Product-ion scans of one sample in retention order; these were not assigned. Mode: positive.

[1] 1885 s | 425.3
[74.8] 17 / [125.0] 15 / [171.1] 17 / [185.2] 18 / [215.1] 56 / [217.1] 21 / [287.6] 15 / [313.3] 16 / [316.1] 17 / [325.0] 16 / [339.2] 21 / [353.3] 16 / [355.9] 15 / [425.3] 100

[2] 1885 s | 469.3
[132.0] 20 / [137.1] 19 / [147.6] 20 / [215.1] 21 / [241.6] 30 / [259.1] 27 / [303.6] 19 / [376.4] 25 / [392.4] 21 / [410.4] 26 / [422.3] 21 / [426.3] 20 / [428.9] 22 / [469.3] 100

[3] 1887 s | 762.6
[184.1] 100 / [185.1] 34 / [264.1] 30 / [299.1] 34 / [408.1] 44 / [436.7] 37 / [506.5] 31 / [625.5] 36 / [636.8] 37 / [706.9] 40 / [726.7] 33 / [729.8] 38 / [738.5] 34 / [762.6] 38

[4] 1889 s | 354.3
[129.1] 41 / [224.0] 47 / [232.2] 40 / [237.9] 40 / [248.9] 51 / [262.9] 39 / [267.2] 41 / [273.1] 46 / [303.7] 44 / [308.9] 41 / [310.9] 37 / [320.9] 46 / [322.1] 38 / [331.3] 100

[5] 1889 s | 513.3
[104.1] 27 / [174.9] 25 / [175.9] 29 / [261.1] 24 / [288.1] 31 / [303.1] 28 / [303.6] 27 / [350.9] 29 / [384.8] 27 / [457.8] 26 / [469.2] 27 / [475.5] 31 / [513.3] 100 / [513.4] 41

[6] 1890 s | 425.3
[215.1] 29 / [230.1] 22 / [255.1] 21 / [303.1] 20 / [303.9] 22 / [313.9] 21 / [327.5] 20 / [339.4] 21 / [370.4] 21 / [377.0] 21 / [396.3] 21 / [406.3] 21 / [423.2] 25 / [425.3] 100

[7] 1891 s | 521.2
[172.5] 35 / [181.1] 35 / [184.1] 100 / [185.1] 48 / [235.0] 40 / [441.8] 32 / [492.8] 34 / [498.5] 48 / [504.2] 43 / [507.5] 33 / [508.0] 35 / [511.5] 36 / [521.3] 35 / [521.6] 39

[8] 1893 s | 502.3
[121.0] 20 / [123.1] 21 / [124.0] 21 / [131.1] 19 / [161.1] 19 / [195.0] 19 / [361.3] 56 / [390.8] 19 / [411.9] 18 / [434.1] 19 / [439.2] 23 / [457.2] 30 / [479.3] 19 / [500.3] 100

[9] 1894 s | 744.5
[81.1] 53 / [135.1] 34 / [205.2] 36 / [265.3] 36 / [267.3] 45 / [311.9] 32 / [337.3] 37 / [453.0] 36 / [511.6] 31 / [597.1] 32 / [603.5] 100 / [605.5] 32 / [629.9] 44 / [642.8] 39

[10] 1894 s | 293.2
[65.1] 39 / [140.9] 44 / [150.1] 42 / [151.1] 43 / [159.1] 53 / [162.0] 48 / [166.0] 46 / [171.9] 31 / [181.0] 44 / [209.0] 36 / [231.9] 34 / [260.4] 41 / [272.9] 34 / [293.2] 100

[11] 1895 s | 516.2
[125.0] 46 / [143.0] 41 / [198.6] 63 / [259.1] 65 / [311.3] 48 / [410.9] 50 / [425.7] 60 / [488.3] 47 / [496.5] 54 / [498.5] 45 / [508.3] 100 / [512.4] 52 / [513.3] 77 / [514.3] 68

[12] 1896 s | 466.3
[127.0] 62 / [132.1] 40 / [163.1] 42 / [191.2] 45 / [216.1] 40 / [259.1] 100 / [286.0] 52 / [303.7] 51 / [325.3] 78 / [327.6] 60 / [400.8] 44 / [413.1] 41 / [427.8] 43 / [466.3] 71

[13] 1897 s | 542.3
[104.1] 56 / [129.0] 41 / [166.5] 42 / [184.1] 98 / [206.5] 47 / [273.6] 45 / [301.1] 47 / [366.1] 40 / [498.5] 100 / [507.5] 100 / [540.3] 41 / [540.4] 52 / [542.3] 86 / [542.4] 38

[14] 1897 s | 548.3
[67.7] 43 / [145.1] 49 / [219.2] 47 / [264.3] 67 / [270.3] 68 / [360.6] 47 / [379.7] 41 / [487.2] 53 / [504.2] 46 / [505.2] 78 / [527.5] 43 / [546.3] 42 / [548.3] 81 / [548.5] 100

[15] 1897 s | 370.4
[107.1] 43 / [119.1] 38 / [147.6] 43 / [224.0] 33 / [263.4] 40 / [265.1] 34 / [266.6] 35 / [297.7] 39 / [303.9] 36 / [311.3] 48 / [330.4] 37 / [345.9] 43 / [355.9] 44 / [370.4] 100

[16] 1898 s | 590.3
[51.5] 30 / [76.7] 27 / [104.1] 37 / [128.1] 30 / [246.9] 27 / [348.6] 28 / [375.2] 29 / [473.5] 25 / [531.2] 60 / [531.3] 27 / [588.4] 32 / [590.3] 100 / [590.4] 27 / [590.4] 25

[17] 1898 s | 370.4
[144.9] 41 / [188.6] 47 / [224.7] 48 / [235.6] 47 / [247.9] 53 / [294.6] 47 / [303.7] 43 / [309.2] 39 / [311.1] 45 / [311.3] 100 / [334.0] 45 / [338.7] 51 / [339.0] 49 / [370.2] 41

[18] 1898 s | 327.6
[108.9] 43 / [175.0] 41 / [181.2] 41 / [240.1] 66 / [251.1] 45 / [267.3] 47 / [271.1] 42 / [279.6] 100 / [279.9] 43 / [280.1] 40 / [285.3] 41 / [289.2] 46 / [296.2] 51 / [320.6] 40

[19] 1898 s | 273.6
[136.9] 41 / [138.5] 52 / [147.5] 38 / [157.5] 38 / [203.9] 38 / [232.6] 39 / [240.1] 100 / [248.2] 44 / [254.4] 41 / [260.7] 42 / [263.4] 50 / [264.1] 47 / [264.6] 47 / [273.6] 92

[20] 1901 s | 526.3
[121.0] 29 / [141.0] 25 / [340.3] 25 / [350.9] 29 / [360.6] 26 / [361.3] 25 / [385.3] 34 / [472.9] 28 / [481.2] 54 / [498.8] 26 / [499.8] 29 / [524.3] 100 / [524.8] 26 / [526.0] 29

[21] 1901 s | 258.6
[48.9] 62 / [105.0] 58 / [115.0] 89 / [136.9] 59 / [154.9] 61 / [194.5] 62 / [200.9] 58 / [207.0] 72 / [215.1] 57 / [216.9] 58 / [233.1] 57 / [234.9] 100 / [240.9] 58 / [245.1] 82

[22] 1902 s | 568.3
[97.1] 13 / [105.1] 11 / [121.1] 12 / [184.1] 64 / [185.5] 14 / [316.6] 12 / [337.9] 13 / [378.8] 12 / [432.0] 12 / [508.2] 15 / [550.3] 16 / [566.3] 20 / [568.3] 100 / [568.4] 14

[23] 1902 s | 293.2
[58.3] 28 / [129.5] 34 / [135.9] 29 / [138.5] 32 / [140.5] 31 / [184.1] 32 / [213.4] 26 / [216.0] 28 / [256.9] 27 / [260.0] 28 / [261.1] 28 / [275.2] 26 / [283.1] 47 / [293.2] 100

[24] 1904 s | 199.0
[56.0] 36 / [69.2] 36 / [83.7] 44 / [109.0] 46 / [121.0] 42 / [128.5] 36 / [139.0] 35 / [149.0] 100 / [153.0] 36 / [157.0] 37 / [170.1] 40 / [175.0] 71 / [183.1] 36 / [199.0] 53

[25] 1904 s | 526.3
[104.1] 35 / [195.0] 32 / [359.9] 32 / [385.3] 33 / [406.4] 35 / [416.0] 37 / [463.2] 48 / [464.2] 47 / [474.8] 44 / [481.2] 70 / [520.3] 40 / [524.3] 100 / [524.3] 38 / [526.4] 39

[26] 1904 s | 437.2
[125.1] 40 / [133.1] 38 / [154.9] 48 / [271.1] 42 / [272.2] 50 / [279.6] 46 / [337.2] 40 / [357.3] 45 / [386.6] 58 / [408.3] 48 / [415.3] 42 / [428.1] 62 / [437.2] 100 / [437.2] 42

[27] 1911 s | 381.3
[118.9] 12 / [171.1] 23 / [184.1] 11 / [200.5] 15 / [263.4] 12 / [270.9] 11 / [291.6] 13 / [323.5] 15 / [336.2] 15 / [351.2] 11 / [360.8] 12 / [366.9] 13 / [367.8] 14 / [381.3] 100

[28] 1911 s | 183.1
[98.0] 28 / [105.0] 100 / [125.0] 54 / [131.0] 26 / [134.0] 31 / [134.0] 30 / [141.6] 25 / [144.0] 33 / [149.5] 26 / [149.6] 29 / [150.5] 30 / [159.0] 31 / [167.6] 26 / [183.1] 56

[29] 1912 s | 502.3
[337.3] 36 / [348.1] 41 / [354.8] 33 / [356.6] 45 / [361.3] 100 / [364.2] 38 / [413.9] 42 / [418.8] 35 / [433.2] 39 / [433.8] 37 / [439.2] 35 / [472.3] 49 / [484.1] 42 / [489.5] 46

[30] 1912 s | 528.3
[147.0] 39 / [217.2] 32 / [292.1] 34 / [338.1] 32 / [345.2] 42 / [350.9] 44 / [356.3] 32 / [387.3] 100 / [388.3] 59 / [447.2] 32 / [471.8] 33 / [504.3] 59 / [526.8] 32 / [528.3] 38

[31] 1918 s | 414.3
[54.5] 40 / [111.0] 38 / [119.1] 100 / [130.0] 34 / [135.1] 35 / [141.3] 34 / [276.9] 43 / [357.2] 35 / [358.4] 39 / [370.9] 38 / [371.2] 40 / [391.8] 40 / [392.2] 38 / [393.2] 40

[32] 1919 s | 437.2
[59.3] 36 / [230.6] 46 / [328.6] 36 / [348.9] 37 / [350.9] 39 / [361.0] 39 / [391.8] 39 / [392.3] 36 / [407.0] 45 / [412.6] 36 / [415.4] 36 / [434.3] 39 / [437.2] 100 / [437.2] 62

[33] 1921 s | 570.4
[106.1] 36 / [111.4] 30 / [125.0] 30 / [143.1] 36 / [184.1] 45 / [199.6] 37 / [391.1] 30 / [394.2] 28 / [434.9] 30 / [458.8] 36 / [480.7] 30 / [489.5] 30 / [570.3] 100 / [570.5] 32

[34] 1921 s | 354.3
[194.9] 28 / [200.9] 29 / [240.9] 28 / [254.8] 30 / [262.0] 32 / [263.1] 36 / [302.6] 31 / [308.9] 31 / [309.6] 31 / [313.2] 33 / [313.3] 50 / [317.1] 28 / [331.3] 100 / [331.9] 32

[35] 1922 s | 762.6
[75.6] 30 / [172.4] 23 / [184.1] 100 / [227.1] 25 / [304.7] 25 / [438.8] 30 / [498.2] 24 / [603.5] 25 / [624.9] 29 / [627.5] 26 / [710.7] 23 / [759.6] 23 / [762.4] 25 / [762.6] 57

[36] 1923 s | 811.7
[73.1] 28 / [147.0] 22 / [147.0] 39 / [183.9] 20 / [184.1] 100 / [185.1] 28 / [606.5] 25 / [660.7] 30 / [661.8] 22 / [733.7] 25 / [766.9] 30 / [794.2] 29 / [811.6] 25 / [811.7] 20

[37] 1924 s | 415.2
[45.8] 21 / [46.4] 21 / [119.1] 100 / [125.0] 22 / [133.1] 27 / [314.2] 27 / [321.2] 27 / [337.1] 22 / [368.9] 22 / [369.6] 22 / [369.9] 24 / [391.8] 33 / [392.3] 32 / [413.3] 24

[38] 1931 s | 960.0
[124.1] 13 / [335.2] 11 / [441.3] 10 / [570.3] 9 / [685.1] 9 / [726.7] 17 / [796.6] 10 / [862.6] 13 / [886.9] 10 / [887.6] 13 / [896.2] 11 / [916.1] 11 / [916.9] 10 / [960.0] 100

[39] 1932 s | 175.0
[107.0] 41 / [108.0] 40 / [111.0] 49 / [114.0] 36 / [116.0] 42 / [117.0] 40 / [125.0] 33 / [129.1] 39 / [148.0] 36 / [149.5] 60 / [155.0] 43 / [157.0] 79 / [175.0] 100 / [175.1] 45

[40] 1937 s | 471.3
[125.0] 59 / [135.1] 36 / [259.2] 41 / [304.1] 43 / [308.9] 35 / [341.1] 38 / [413.6] 38 / [418.9] 47 / [425.3] 39 / [430.3] 51 / [457.3] 38 / [469.3] 55 / [469.3] 58 / [471.3] 100

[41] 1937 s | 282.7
[129.8] 56 / [137.0] 54 / [149.1] 40 / [149.5] 51 / [155.2] 52 / [182.9] 46 / [203.4] 49 / [249.2] 44 / [253.1] 94 / [253.9] 45 / [259.2] 49 / [262.2] 100 / [269.9] 96 / [282.7] 49

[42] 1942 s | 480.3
[94.1] 32 / [126.0] 32 / [261.1] 35 / [300.4] 39 / [323.1] 36 / [339.3] 40 / [373.2] 37 / [422.1] 35 / [432.9] 35 / [448.0] 32 / [477.3] 32 / [478.0] 32 / [478.3] 100 / [480.3] 56

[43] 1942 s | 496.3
[166.5] 17 / [169.2] 16 / [174.0] 17 / [184.1] 100 / [184.1] 20 / [275.2] 19 / [299.3] 19 / [374.9] 17 / [388.5] 16 / [400.8] 23 / [443.0] 20 / [453.6] 23 / [494.3] 20 / [496.3] 28

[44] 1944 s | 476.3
[125.1] 25 / [200.7] 27 / [203.5] 27 / [282.6] 28 / [306.1] 26 / [306.2] 27 / [337.3] 41 / [419.8] 33 / [430.8] 27 / [433.1] 28 / [433.2] 41 / [434.2] 32 / [461.3] 33 / [476.3] 100

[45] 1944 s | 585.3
[158.1] 7 / [271.1] 11 / [298.0] 8 / [299.1] 100 / [300.1] 14 / [312.2] 7 / [313.3] 7 / [314.3] 8 / [389.6] 7 / [473.6] 7 / [512.8] 8 / [532.3] 13 / [544.3] 7 / [582.3] 7

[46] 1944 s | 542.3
[281.9] 19 / [292.5] 18 / [366.2] 18 / [401.2] 19 / [480.5] 34 / [481.3] 18 / [484.3] 21 / [489.6] 20 / [498.5] 100 / [501.0] 20 / [505.5] 20 / [507.3] 22 / [507.5] 18 / [516.5] 18

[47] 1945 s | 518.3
[115.5] 30 / [147.0] 28 / [155.1] 25 / [184.1] 37 / [225.0] 29 / [340.6] 27 / [416.8] 25 / [445.7] 25 / [459.2] 28 / [489.8] 27 / [498.5] 43 / [502.2] 25 / [508.5] 27 / [518.3] 100

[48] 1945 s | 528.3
[364.3] 60 / [366.1] 53 / [369.9] 58 / [374.9] 60 / [387.3] 66 / [428.8] 60 / [429.4] 69 / [434.2] 60 / [479.3] 53 / [495.5] 50 / [497.9] 51 / [504.3] 79 / [526.3] 56 / [528.3] 100

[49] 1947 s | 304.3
[135.0] 41 / [138.5] 36 / [170.0] 40 / [198.2] 35 / [212.0] 48 / [251.6] 33 / [253.0] 33 / [263.9] 39 / [274.1] 34 / [275.2] 38 / [284.1] 30 / [297.9] 46 / [304.2] 33 / [304.3] 100

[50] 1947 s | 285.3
[127.8] 25 / [223.1] 24 / [240.1] 45 / [246.1] 30 / [248.6] 28 / [255.6] 100 / [256.8] 26 / [258.6] 29 / [260.9] 24 / [265.4] 34 / [267.6] 85 / [276.7] 88 / [277.7] 26 / [285.7] 26

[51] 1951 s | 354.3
[138.5] 44 / [157.5] 47 / [157.5] 35 / [276.6] 80 / [285.0] 36 / [295.3] 37 / [301.6] 36 / [307.4] 41 / [309.6] 38 / [310.1] 42 / [318.6] 100 / [319.6] 37 / [331.3] 77 / [335.0] 37

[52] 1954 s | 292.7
[63.8] 34 / [80.2] 35 / [138.5] 42 / [156.5] 36 / [163.5] 34 / [184.1] 36 / [199.0] 36 / [212.0] 36 / [240.1] 73 / [264.6] 41 / [267.1] 43 / [267.7] 34 / [279.6] 39 / [292.7] 100

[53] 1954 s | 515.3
[147.0] 36 / [147.0] 100 / [163.0] 49 / [165.0] 41 / [170.5] 33 / [313.3] 88 / [314.3] 38 / [397.3] 34 / [417.7] 39 / [420.8] 32 / [459.3] 42 / [460.2] 33 / [479.8] 32 / [515.3] 61

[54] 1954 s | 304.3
[161.9] 39 / [167.0] 33 / [177.2] 32 / [231.0] 32 / [233.7] 34 / [247.4] 32 / [259.6] 41 / [280.6] 39 / [284.6] 33 / [286.6] 48 / [297.7] 39 / [304.2] 33 / [304.3] 100 / [304.6] 41

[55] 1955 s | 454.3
[173.6] 24 / [264.2] 28 / [268.2] 26 / [276.7] 27 / [278.6] 26 / [292.0] 25 / [310.1] 28 / [313.3] 100 / [314.3] 44 / [336.9] 24 / [370.9] 25 / [407.8] 26 / [425.3] 27 / [434.3] 24

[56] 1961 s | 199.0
[108.0] 23 / [131.0] 35 / [133.0] 24 / [139.0] 24 / [148.3] 22 / [149.0] 100 / [150.0] 28 / [151.0] 35 / [157.0] 39 / [161.0] 33 / [174.5] 23 / [175.0] 58 / [180.9] 24 / [199.0] 36

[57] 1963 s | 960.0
[104.1] 25 / [426.6] 21 / [484.9] 21 / [497.8] 26 / [555.9] 16 / [571.2] 19 / [764.5] 17 / [781.8] 17 / [858.7] 21 / [876.7] 18 / [922.5] 17 / [954.8] 19 / [958.0] 19 / [960.0] 100

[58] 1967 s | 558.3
[133.1] 41 / [163.1] 33 / [184.1] 34 / [196.1] 37 / [247.2] 37 / [386.1] 35 / [395.8] 34 / [396.3] 45 / [462.3] 55 / [480.3] 100 / [480.3] 86 / [481.3] 50 / [486.9] 35 / [537.0] 40

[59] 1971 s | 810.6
[147.0] 27 / [184.1] 100 / [239.2] 34 / [282.3] 40 / [424.0] 27 / [443.3] 31 / [484.2] 34 / [546.4] 36 / [593.8] 26 / [627.5] 31 / [668.3] 49 / [671.2] 27 / [789.3] 27 / [810.6] 60

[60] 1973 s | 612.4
[95.1] 38 / [184.1] 32 / [267.5] 33 / [282.9] 29 / [339.3] 100 / [368.2] 30 / [445.8] 32 / [454.2] 29 / [501.0] 33 / [514.5] 33 / [548.3] 30 / [554.2] 33 / [604.3] 33 / [612.4] 33

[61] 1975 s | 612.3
[122.1] 43 / [228.1] 46 / [265.3] 62 / [274.1] 100 / [283.4] 46 / [320.1] 42 / [339.3] 87 / [340.3] 68 / [416.8] 42 / [432.1] 43 / [436.3] 42 / [549.3] 46 / [610.4] 61 / [612.3] 48

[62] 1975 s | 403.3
[54.0] 23 / [113.1] 21 / [136.9] 22 / [141.1] 22 / [157.1] 22 / [197.1] 20 / [202.2] 21 / [221.1] 22 / [227.4] 25 / [295.2] 29 / [326.4] 23 / [349.3] 32 / [367.3] 100 / [385.3] 62

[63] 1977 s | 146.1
[69.7] 36 / [81.1] 38 / [84.2] 43 / [84.8] 32 / [104.0] 77 / [104.0] 27 / [106.0] 28 / [119.2] 25 / [122.0] 100 / [124.0] 89 / [132.0] 31 / [134.0] 83 / [146.1] 29 / [146.1] 26

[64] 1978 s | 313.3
[135.8] 77 / [163.2] 71 / [166.5] 76 / [242.9] 73 / [246.6] 91 / [249.2] 68 / [265.1] 77 / [265.5] 77 / [265.6] 97 / [267.3] 100 / [281.9] 76 / [290.9] 95 / [296.1] 100 / [296.9] 97

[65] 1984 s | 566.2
[168.0] 42 / [221.1] 37 / [258.1] 37 / [387.8] 39 / [426.3] 38 / [437.2] 100 / [454.3] 40 / [491.2] 56 / [496.2] 43 / [498.3] 46 / [499.3] 36 / [505.2] 45 / [551.2] 50 / [566.2] 58

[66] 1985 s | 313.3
[117.2] 42 / [154.9] 42 / [166.5] 38 / [194.1] 40 / [229.0] 39 / [246.6] 40 / [255.6] 42 / [255.6] 72 / [256.1] 45 / [264.6] 100 / [267.7] 43 / [268.2] 42 / [313.3] 52 / [313.3] 58

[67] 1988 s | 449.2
[136.9] 30 / [173.0] 26 / [193.0] 21 / [207.1] 23 / [228.1] 23 / [276.7] 23 / [285.1] 28 / [313.3] 57 / [322.8] 22 / [369.0] 21 / [380.6] 22 / [399.3] 24 / [444.6] 26 / [449.2] 100

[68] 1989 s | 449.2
[78.1] 43 / [109.1] 41 / [121.1] 49 / [138.9] 52 / [179.1] 45 / [274.0] 44 / [285.1] 45 / [287.2] 46 / [313.3] 63 / [429.3] 42 / [443.3] 43 / [446.3] 50 / [449.0] 53 / [449.2] 100

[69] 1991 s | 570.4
[104.1] 32 / [106.5] 28 / [130.0] 37 / [145.0] 28 / [184.1] 100 / [186.0] 27 / [219.0] 30 / [314.6] 26 / [385.3] 26 / [473.3] 34 / [519.3] 28 / [528.3] 29 / [568.2] 27 / [570.4] 37

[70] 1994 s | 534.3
[184.1] 51 / [229.0] 34 / [352.0] 26 / [360.5] 24 / [438.6] 25 / [458.0] 25 / [469.3] 21 / [474.8] 21 / [476.2] 23 / [482.7] 39 / [492.2] 53 / [510.3] 24 / [513.3] 28 / [534.3] 100

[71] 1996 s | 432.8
[148.5] 50 / [157.5] 46 / [166.5] 22 / [258.6] 26 / [267.7] 40 / [268.1] 34 / [268.8] 22 / [276.7] 100 / [285.7] 76 / [285.7] 22 / [297.2] 22 / [351.9] 21 / [370.1] 21 / [412.6] 23

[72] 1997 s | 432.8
[136.9] 38 / [138.5] 38 / [157.5] 50 / [166.5] 86 / [190.4] 40 / [267.6] 81 / [276.7] 91 / [277.2] 100 / [278.2] 38 / [285.7] 69 / [339.6] 44 / [374.4] 43 / [412.3] 43 / [420.8] 40

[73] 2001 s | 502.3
[124.1] 41 / [164.0] 42 / [171.9] 41 / [185.1] 73 / [186.1] 40 / [187.1] 41 / [205.2] 39 / [356.9] 50 / [371.9] 43 / [465.6] 41 / [499.3] 87 / [502.3] 39 / [502.3] 46 / [502.3] 100

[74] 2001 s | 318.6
[170.1] 51 / [225.0] 47 / [242.1] 52 / [256.0] 48 / [256.0] 82 / [258.3] 68 / [276.7] 83 / [282.6] 48 / [284.1] 48 / [295.2] 68 / [295.6] 53 / [297.2] 56 / [307.2] 60 / [307.7] 100

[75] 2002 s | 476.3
[48.4] 19 / [51.1] 14 / [107.1] 15 / [123.1] 17 / [125.0] 15 / [339.3] 100 / [415.2] 27 / [425.0] 15 / [433.2] 24 / [451.3] 14 / [453.8] 15 / [455.2] 14 / [461.7] 19 / [476.3] 35

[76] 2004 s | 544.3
[147.0] 57 / [322.9] 34 / [370.2] 32 / [378.8] 38 / [413.8] 32 / [473.9] 32 / [480.5] 38 / [480.6] 39 / [498.5] 39 / [507.5] 54 / [516.5] 38 / [521.8] 35 / [541.3] 36 / [544.3] 100

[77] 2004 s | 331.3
[207.0] 49 / [239.5] 45 / [254.4] 43 / [274.6] 55 / [276.7] 100 / [281.2] 55 / [284.0] 47 / [288.1] 46 / [289.7] 53 / [293.6] 56 / [305.9] 45 / [310.1] 49 / [318.6] 47 / [319.1] 45

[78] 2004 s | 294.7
[96.1] 30 / [113.0] 30 / [129.5] 32 / [147.5] 32 / [166.5] 34 / [267.7] 50 / [268.1] 45 / [276.7] 100 / [277.2] 69 / [278.5] 31 / [281.0] 43 / [281.4] 36 / [285.7] 97 / [292.7] 34

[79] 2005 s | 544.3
[45.5] 34 / [125.1] 36 / [147.0] 33 / [148.5] 39 / [312.2] 38 / [414.5] 36 / [416.1] 38 / [474.2] 36 / [487.3] 40 / [498.5] 100 / [499.0] 46 / [507.5] 36 / [507.5] 54 / [544.3] 100

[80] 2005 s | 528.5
[93.7] 49 / [104.1] 42 / [106.1] 45 / [188.1] 45 / [272.3] 45 / [342.3] 57 / [398.7] 47 / [418.8] 47 / [508.3] 51 / [518.3] 48 / [524.4] 49 / [526.3] 59 / [528.3] 69 / [528.5] 100

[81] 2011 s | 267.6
[104.1] 43 / [138.5] 100 / [149.1] 39 / [157.5] 65 / [167.1] 44 / [170.9] 39 / [198.0] 39 / [203.1] 39 / [208.1] 39 / [212.3] 39 / [221.1] 42 / [221.2] 49 / [235.2] 40 / [259.7] 42

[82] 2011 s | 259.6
[46.8] 52 / [134.0] 58 / [136.9] 96 / [154.9] 100 / [193.0] 97 / [217.2] 48 / [217.6] 43 / [223.1] 44 / [223.4] 56 / [236.6] 50 / [247.0] 38 / [247.1] 44 / [256.2] 46 / [259.6] 42

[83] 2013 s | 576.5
[64.9] 37 / [158.5] 44 / [159.0] 47 / [298.3] 100 / [386.2] 41 / [413.8] 38 / [471.1] 41 / [475.9] 43 / [523.4] 41 / [526.8] 38 / [528.8] 40 / [539.3] 37 / [566.7] 37 / [576.5] 41

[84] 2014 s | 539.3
[128.1] 45 / [149.1] 46 / [184.1] 41 / [328.1] 42 / [371.6] 41 / [498.5] 86 / [499.0] 44 / [501.9] 40 / [507.5] 100 / [508.0] 38 / [508.8] 45 / [518.8] 38 / [523.4] 43 / [537.3] 39

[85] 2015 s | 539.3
[129.1] 41 / [135.1] 42 / [141.1] 47 / [167.6] 44 / [225.2] 41 / [337.3] 49 / [339.2] 41 / [490.0] 51 / [498.5] 56 / [499.5] 39 / [507.5] 100 / [508.0] 46 / [510.0] 50 / [539.3] 40

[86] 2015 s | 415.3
[142.4] 37 / [207.1] 41 / [239.2] 45 / [260.6] 36 / [314.6] 45 / [321.2] 36 / [339.2] 100 / [339.3] 38 / [347.3] 40 / [350.2] 47 / [366.8] 51 / [392.7] 37 / [392.9] 40 / [406.7] 38

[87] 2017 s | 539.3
[104.1] 45 / [135.1] 38 / [224.9] 39 / [259.1] 44 / [299.1] 39 / [310.3] 46 / [329.5] 46 / [385.6] 43 / [442.2] 44 / [480.5] 47 / [498.5] 100 / [499.5] 41 / [507.5] 62 / [539.3] 59

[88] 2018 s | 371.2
[62.8] 37 / [90.3] 41 / [118.9] 86 / [211.0] 40 / [245.2] 36 / [271.1] 51 / [281.2] 38 / [289.7] 38 / [300.9] 38 / [324.3] 37 / [334.3] 37 / [361.2] 43 / [369.3] 37 / [371.2] 100

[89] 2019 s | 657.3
[210.1] 39 / [249.0] 33 / [272.1] 34 / [299.1] 100 / [299.7] 31 / [359.1] 41 / [371.2] 95 / [373.2] 33 / [431.9] 33 / [511.8] 31 / [520.8] 35 / [544.3] 49 / [555.4] 39 / [596.1] 32

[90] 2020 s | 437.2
[107.8] 37 / [141.5] 43 / [153.1] 40 / [178.5] 47 / [228.2] 35 / [273.6] 47 / [284.1] 38 / [350.9] 36 / [359.1] 43 / [373.9] 40 / [397.2] 39 / [437.2] 100 / [437.3] 40 / [437.4] 49

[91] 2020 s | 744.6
[157.5] 40 / [242.0] 47 / [281.6] 48 / [285.2] 55 / [289.7] 45 / [290.2] 45 / [463.3] 42 / [544.3] 76 / [603.5] 100 / [604.5] 44 / [605.5] 66 / [741.0] 54 / [741.2] 52 / [744.5] 49

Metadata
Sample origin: Mus musculus
MS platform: maXis
Run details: material: intestine
Title: Autism MIA mouse model 20140808
